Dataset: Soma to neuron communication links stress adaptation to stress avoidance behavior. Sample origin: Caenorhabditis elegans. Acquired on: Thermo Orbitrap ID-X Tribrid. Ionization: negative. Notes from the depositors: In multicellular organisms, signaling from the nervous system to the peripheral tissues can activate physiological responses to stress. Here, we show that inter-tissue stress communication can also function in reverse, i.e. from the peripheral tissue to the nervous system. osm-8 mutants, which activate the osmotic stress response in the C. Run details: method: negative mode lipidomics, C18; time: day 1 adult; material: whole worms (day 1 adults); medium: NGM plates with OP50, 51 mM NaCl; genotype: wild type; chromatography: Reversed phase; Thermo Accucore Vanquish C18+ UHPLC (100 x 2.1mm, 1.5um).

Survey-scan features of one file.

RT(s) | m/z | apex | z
1215 | 391.3054 | 8.5e4 | -
1215 | 350.1603 | 4.7e4 | -
1217 | 969.7746 | 1.2e5 | 1
1217 | 1036.8291 | 6.6e4 | 1
1217 | 987.8216 | 6.1e4 | 1
1217 | 353.1964 | 6.0e4 | -
1218 | 1006.8181 | 1.0e5 | -
1218 | 905.7434 | 1.0e5 | 1
1218 | 960.7938 | 5.9e4 | -
1220 | 982.8166 | 1.3e5 | 1
1220 | 907.7369 | 1.2e5 | 1
1220 | 1020.8327 | 5.1e4 | 1
1220 | 932.7629 | 4.8e4 | -
1221 | 796.7391 | 8.2e4 | -
1221 | 535.5455 | 4.9e4 | -
1223 | 1008.8340 | 1.7e5 | 1
1223 | 975.8213 | 1.4e5 | 1
1223 | 950.7074 | 7.6e4 | -
1224 | 919.7592 | 7.4e4 | 1
1226 | 895.7371 | 6.4e4 | -
1226 | 1024.8289 | 5.1e4 | 1
1227 | 831.7072 | 6.8e4 | -
1229 | 996.8319 | 4.5e5 | 1
1231 | 810.7548 | 4.9e4 | -
1231 | 766.7282 | 4.7e4 | 1
1233 | 1008.8345 | 1.1e5 | 1
1235 | 909.5055 | 1.2e5 | -
1235 | 968.5471 | 8.4e4 | -
1236 | 387.0256 | 7.7e4 | -
1236 | 793.6916 | 5.1e4 | -
1236 | 933.7750 | 4.9e4 | 1
1237 | 949.7483 | 1.2e5 | 1
1237 | 952.7231 | 7.4e4 | 1
1237 | 1010.8477 | 4.9e4 | 1
1240 | 975.7639 | 5.1e4 | 1
1241 | 932.8273 | 1.0e5 | 1
1241 | 963.7642 | 9.6e4 | 1
1241 | 263.9397 | 7.6e4 | -
1243 | 937.7474 | 4.9e4 | 1
1244 | 938.7749 | 8.0e4 | -
1246 | 255.2362 | 6.0e4 | -
1247 | 937.7711 | 1.2e5 | -
1247 | 951.7640 | 6.2e4 | 1
1249 | 963.7639 | 7.2e4 | 1
1250 | 913.7486 | 6.1e4 | 1
1252 | 977.7796 | 8.6e4 | 1
1253 | 927.7642 | 8.2e4 | 1
1255 | 953.7794 | 5.5e4 | 1
1258 | 901.7485 | 6.8e4 | 1
1260 | 965.8018 | 1.2e5 | 1
1261 | 915.7641 | 1.3e5 | 1
1263 | 941.7795 | 5.9e4 | 1
1264 | 962.5936 | 2.4e5 | 1
1264 | 929.7797 | 9.9e4 | 1
1265 | 955.7950 | 4.9e4 | 1
1266 | 903.7642 | 5.0e4 | 1
1266 | 287.9900 | 9.2e4 | -
1269 | 917.7798 | 6.4e4 | 1
1272 | 993.8323 | 1.1e5 | 1
1273 | 943.7951 | 1.4e5 | 1
1275 | 990.6255 | 1.1e5 | 1
1276 | 957.8107 | 1.1e5 | 1
1277 | 931.7956 | 8.2e4 | 1
1279 | 945.8110 | 5.7e4 | -
1281 | 1022.8672 | 6.6e4 | 1
1283 | 1021.8637 | 7.9e4 | -
1283 | 971.8264 | 1.2e5 | 1
1283 | 287.9898 | 1.2e5 | -
1285 | 1018.6566 | 9.4e4 | 1
1287 | 959.8264 | 9.6e4 | 1
1289 | 287.9841 | 5.1e4 | -
1289 | 289.9980 | 1.6e5 | 1
1289 | 286.0359 | 6.7e4 | -
1291 | 293.1755 | 3.8e5 | 1
1291 | 310.2021 | 2.1e5 | -
1292 | 305.9866 | 8.7e4 | -
1292 | 255.2362 | 6.5e4 | -
1294 | 283.2549 | 4.9e4 | -
1294 | 1046.6880 | 7.3e4 | 1
1295 | 285.9996 | 3.6e5 | -
1295 | 289.9923 | 1.9e5 | -
1295 | 350.0094 | 1.9e5 | 1
1296 | 289.0303 | 1.2e5 | -
1298 | 311.1861 | 1.2e5 | 1
1298 | 257.2397 | 6.5e4 | -
1298 | 311.2054 | 4.9e4 | -
1299 | 301.9733 | 4.7e4 | -
1299 | 283.2546 | 4.9e4 | -
1299 | 288.9978 | 3.5e5 | -
1299 | 283.2722 | 5.2e4 | -
1301 | 250.1446 | 5.0e4 | -
1302 | 1004.8481 | 5.6e4 | -
1303 | 432.9530 | 1.0e5 | -
1303 | 1222.0417 | 6.7e4 | 1
1303 | 287.9838 | 4.7e4 | -
1304 | 353.1962 | 5.2e4 | -
1305 | 283.2556 | 5.2e4 | -
1305 | 263.9495 | 2.2e5 | 1
1306 | 255.2363 | 5.2e4 | -
1306 | 1018.8637 | 6.0e4 | 1
1310 | 369.2825 | 9.1e4 | -
1311 | 1307.1369 | 7.4e4 | 1
1311 | 385.3139 | 6.5e4 | -
1311 | 1304.1655 | 1.4e5 | 1
1311 | 341.9655 | 1.2e5 | -
1311 | 372.9713 | 7.5e4 | -
1311 | 1250.0727 | 6.8e4 | 1
1312 | 290.9685 | 3.4e5 | -
1317 | 292.1916 | 1.1e5 | -
1318 | 418.3250 | 4.7e4 | -
1320 | 391.3054 | 9.4e4 | -
1320 | 283.2742 | 6.5e4 | -
1323 | 417.3216 | 1.5e5 | -
1323 | 297.2796 | 9.5e4 | -
1323 | 391.2882 | 5.8e4 | -
1324 | 389.2916 | 8.4e4 | -
1326 | 507.3537 | 1.3e5 | -
1326 | 311.2953 | 8.9e4 | 1
1327 | 283.2541 | 5.0e4 | -
1328 | 283.2557 | 5.4e4 | -
1330 | 474.9636 | 6.5e4 | -
1333 | 391.3144 | 7.0e4 | -
1334 | 301.2170 | 7.0e4 | -
1335 | 297.9890 | 5.1e4 | -
1336 | 283.2548 | 6.0e4 | -
1337 | 283.2541 | 5.3e4 | -
1339 | 283.2549 | 5.8e4 | -
1345 | 277.1806 | 1.5e5 | -
1350 | 473.2175 | 5.0e4 | -
1352 | 265.1478 | 5.7e4 | -
1352 | 283.2548 | 5.9e4 | -
1354 | 283.2552 | 5.7e4 | -
1364 | 346.2594 | 1.8e5 | -
1365 | 299.2014 | 9.8e4 | -
1370 | 283.2558 | 5.3e4 | -
1371 | 283.2741 | 5.9e4 | -
1373 | 451.3244 | 9.7e4 | -
1373 | 683.1003 | 7.4e4 | -
1374 | 299.2588 | 5.0e4 | -
1374 | 283.2538 | 5.1e4 | -
1382 | 255.2361 | 7.2e4 | -
1390 | 283.2558 | 5.0e4 | -
1400 | 283.2539 | 5.0e4 | -
1403 | 283.2558 | 5.8e4 | -
1404 | 387.9554 | 5.7e4 | -
1410 | 283.2541 | 4.8e4 | -
1411 | 311.1684 | 5.6e4 | -
1413 | 283.2559 | 5.5e4 | -
1427 | 283.2736 | 5.2e4 | -
1437 | 283.2601 | 9.4e4 | -
1438 | 325.1840 | 5.6e4 | -
1438 | 283.2734 | 5.7e4 | -
1441 | 283.2548 | 4.7e4 | -
1446 | 265.0480 | 1.5e5 | -
1446 | 613.5590 | 4.8e4 | -
1453 | 255.2362 | 5.8e4 | -
1459 | 283.2740 | 5.3e4 | -
1464 | 283.2722 | 4.8e4 | -
1469 | 283.2559 | 5.7e4 | -
1470 | 337.2357 | 1.7e5 | -
1480 | 463.3454 | 7.3e4 | 1
1483 | 283.2549 | 5.3e4 | -
1495 | 283.2558 | 6.2e4 | -
1496 | 283.2545 | 4.7e4 | -
1512 | 365.2669 | 2.9e5 | -
1518 | 366.2702 | 7.7e4 | -
1521 | 283.2548 | 5.0e4 | -
1534 | 285.0354 | 1.5e5 | -
1544 | 280.9784 | 9.2e4 | -
1545 | 283.2556 | 5.1e4 | -
1546 | 447.2698 | 1.1e5 | -
1554 | 474.9776 | 5.1e4 | -
1557 | 419.2386 | 6.4e4 | -
1557 | 392.9746 | 5.5e4 | -
1557 | 447.9588 | 4.8e4 | -
1563 | 362.9812 | 9.4e4 | -
1565 | 307.9974 | 1.2e5 | -
1565 | 452.0158 | 5.7e4 | -
1566 | 365.9557 | 6.4e4 | -
1567 | 367.0382 | 1.9e5 | -
1568 | 292.0248 | 6.5e4 | -
1569 | 283.2560 | 4.9e4 | -
1580 | 390.0002 | 1.7e5 | -
1580 | 449.0413 | 1.6e5 | -
1580 | 472.0033 | 1.5e5 | -
1580 | 531.0444 | 9.6e4 | -
1580 | 613.0475 | 7.2e4 | -
1580 | 444.9841 | 6.3e4 | -
1580 | 333.1917 | 5.7e4 | -
1580 | 255.0483 | 5.2e4 | -
1580 | 797.0404 | 2.4e5 | -
1580 | 373.0101 | 2.1e5 | -
1580 | 317.9765 | 1.8e5 | -
1580 | 291.0072 | 1.7e5 | -
1580 | 481.9821 | 1.7e5 | -
1580 | 455.0132 | 1.7e5 | -
1580 | 399.9791 | 1.7e5 | -
1580 | 554.0064 | 1.7e5 | -
1580 | 537.0163 | 1.4e5 | -
1580 | 369.9968 | 1.3e5 | -
1580 | 299.0059 | 1.1e5 | -
1580 | 636.0094 | 1.0e5 | -
1580 | 619.0193 | 9.6e4 | -
1580 | 350.1604 | 9.2e4 | 1
1580 | 403.0206 | 8.8e4 | -
1580 | 381.0089 | 7.5e4 | -
1580 | 294.9867 | 6.8e4 | -
1580 | 405.2125 | 6.5e4 | -
1580 | 463.0119 | 6.2e4 | -
1580 | 477.2701 | 6.0e4 | -
1580 | 718.0122 | 6.0e4 | -
1580 | 563.9852 | 5.7e4 | 1
1580 | 526.9875 | 5.5e4 | -
1580 | 567.0268 | 5.3e4 | -
1580 | 297.0951 | 5.2e4 | -
1580 | 519.2807 | 5.0e4 | -
1580 | 318.9742 | 5.0e4 | -
1580 | 319.0021 | 5.0e4 | -
1580 | 695.0505 | 5.0e4 | -
1580 | 535.2757 | 5.0e4 | -
1582 | 757.0256 | 2.4e5 | -
1582 | 398.9815 | 1.6e5 | -
1582 | 839.0281 | 1.5e5 | -
1582 | 480.9845 | 1.4e5 | -
1582 | 407.1919 | 1.4e5 | 1
1582 | 316.9787 | 1.2e5 | -
1582 | 461.2389 | 1.0e5 | 1
1582 | 453.2336 | 9.8e4 | -
1582 | 402.9997 | 9.6e4 | -
1582 | 379.1970 | 9.5e4 | -
1582 | 485.0027 | 9.4e4 | -
1582 | 395.1917 | 8.8e4 | -
1582 | 449.2387 | 8.7e4 | -
1582 | 419.2282 | 8.3e4 | -
1582 | 477.2338 | 8.2e4 | -
1582 | 567.0059 | 8.1e4 | -
1582 | 485.0236 | 7.8e4 | -
1582 | 433.2439 | 7.5e4 | -
1582 | 465.2338 | 6.9e4 | -
1582 | 321.0177 | 6.8e4 | -
1582 | 489.2337 | 6.6e4 | -
1582 | 489.2700 | 6.3e4 | -
1582 | 463.2181 | 6.3e4 | -
1582 | 562.9877 | 6.1e4 | -
1582 | 649.0089 | 5.7e4 | -
1582 | 437.2388 | 5.6e4 | -
1582 | 400.9766 | 5.5e4 | -
1582 | 481.2288 | 5.5e4 | -
1582 | 505.2651 | 5.4e4 | -
1582 | 320.9969 | 5.4e4 | -
1582 | 509.2603 | 5.2e4 | -
1582 | 473.2747 | 5.1e4 | -
1582 | 493.2651 | 5.1e4 | -
1582 | 451.2181 | 5.1e4 | -
1582 | 507.2808 | 4.9e4 | -
1582 | 521.2599 | 4.8e4 | -
1582 | 539.2708 | 4.7e4 | -
1582 | 469.2289 | 4.7e4 | -
1583 | 593.0202 | 3.2e5 | 1
1583 | 675.0228 | 2.4e5 | 1
1583 | 511.0169 | 1.6e5 | -
1583 | 799.0139 | 1.2e5 | 1
1585 | 509.0214 | 7.3e4 | -
1587 | 446.9541 | 1.3e5 | -
1587 | 427.0183 | 8.4e4 | -
1587 | 345.0152 | 8.4e4 | -
1587 | 610.9601 | 5.3e4 | -
1588 | 282.9481 | 3.2e5 | 1
1588 | 364.9509 | 2.2e5 | -
1588 | 528.9571 | 8.4e4 | -
1588 | 410.9870 | 4.7e4 | -
1588 | 260.8731 | 9.3e4 | -
1588 | 276.8744 | 7.4e4 | -
1588 | 492.9901 | 4.8e4 | -
1588 | 424.8791 | 4.8e4 | -
1589 | 342.8760 | 5.9e4 | -
1590 | 254.8648 | 5.2e4 | -
1590 | 272.8831 | 7.6e4 | -
1590 | 256.8655 | 7.1e4 | -
1592 | 365.0313 | 5.4e4 | -
1595 | 283.0284 | 8.9e4 | -
